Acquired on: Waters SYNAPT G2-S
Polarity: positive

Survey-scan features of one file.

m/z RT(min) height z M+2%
195.912 4.86 3.6e3 - -
137.987 4.86 3.1e3 1 -
121.065 4.99 5.5e3 - -
328.211 4.99 4.8e3 - -
331.229 5.13 9.4e3 - -
151.075 5.13 4.3e3 - -
267.119 5.21 7.7e3 - -
113.964 5.27 2.5e3 1 -
299.200 5.46 4.5e3 - -
233.078 5.46 2.2e3 - -
286.201 5.54 1.3e6 1 -
227.127 5.54 4.5e4 - -
308.183 5.54 9.4e3 - -
249.109 5.54 9.1e3 - -
463.155 5.67 2.8e4 1 -
330.227 5.67 2.7e4 - -
151.075 5.67 1.2e4 - -
247.132 5.67 4.5e3 - -
240.064 5.67 2.6e3 - -
286.200 5.87 5.5e4 1 -
328.211 5.87 1.5e4 - -
130.050 5.87 1.1e4 - -
227.127 5.87 2.5e3 - -
267.121 5.92 2.2e4 - -
249.111 5.92 4.0e3 - -
125.096 5.92 3.2e3 - -
165.055 5.92 3.1e3 - -
387.163 5.92 2.6e3 - -
486.231 5.92 2.4e3 - -
519.218 6.00 2.9e5 - -
303.195 6.00 1.4e5 - -
257.190 6.00 1.2e5 - -
285.184 6.00 9.9e4 - -
159.117 6.00 9.2e3 - -
245.153 6.00 6.7e3 - -
372.236 6.00 6.4e3 - -
117.070 6.00 5.8e3 - -
143.086 6.00 5.5e3 - -
128.062 6.00 5.1e3 - -
157.101 6.00 4.9e3 - -
141.070 6.00 4.4e3 - -
269.135 6.00 4.1e3 - -
183.116 6.00 3.9e3 - -
211.148 6.00 3.5e3 - -
129.068 6.00 3.0e3 - -
115.054 6.00 2.6e3 - -
185.132 6.00 2.3e3 - -
330.226 6.06 7.2e4 1 8
469.201 6.06 1.6e4 - -
288.216 6.06 1.5e4 - -
165.090 6.06 1.0e4 - -
199.021 6.06 6.1e3 - -
298.200 6.06 3.2e3 - -
180.102 6.06 3.1e3 - -
478.173 6.06 2.9e3 1 -
293.172 6.06 2.7e3 - -
235.168 6.06 2.7e3 - -
455.221 6.14 6.7e3 - -
329.173 6.14 5.0e3 - -
463.155 6.14 4.2e3 - -
400.267 6.14 3.5e3 - -
201.164 6.14 3.1e3 - -
229.085 6.20 1.4e5 - -
347.220 6.20 9.0e4 - -
563.243 6.20 4.6e4 - -
329.210 6.20 4.3e4 - -
308.185 6.20 3.9e4 - -
247.093 6.20 1.1e4 - -
455.187 6.20 1.0e4 - -
324.180 6.20 6.8e3 - -
431.186 6.20 6.5e3 - -
287.200 6.20 5.7e3 - -
299.200 6.20 5.6e3 - -
349.235 6.20 5.5e3 - -
207.101 6.20 5.5e3 - -
385.145 6.20 5.4e3 - -
411.160 6.20 5.2e3 1 -
314.220 6.20 5.2e3 - -
189.090 6.20 4.5e3 - -
269.189 6.20 3.7e3 - -
161.096 6.20 3.6e3 - -
147.080 6.20 3.0e3 - -
293.189 6.20 2.3e3 - -
310.200 6.26 2.4e6 1 -
251.127 6.26 5.9e4 1 -
273.109 6.26 2.0e4 1 -
332.182 6.26 1.8e4 - -
149.096 6.26 8.6e3 - -
121.101 6.26 8.4e3 - -
131.085 6.26 6.8e3 - -
291.119 6.26 6.5e3 - -
521.233 6.26 5.7e3 - -
449.176 6.26 5.0e3 - -
285.183 6.26 4.7e3 - -
413.176 6.26 4.4e3 - -
402.284 6.26 4.1e3 - -
144.102 6.26 3.2e3 - -
105.070 6.26 3.0e3 - -
145.065 6.26 2.9e3 - -
255.101 6.26 2.6e3 - -
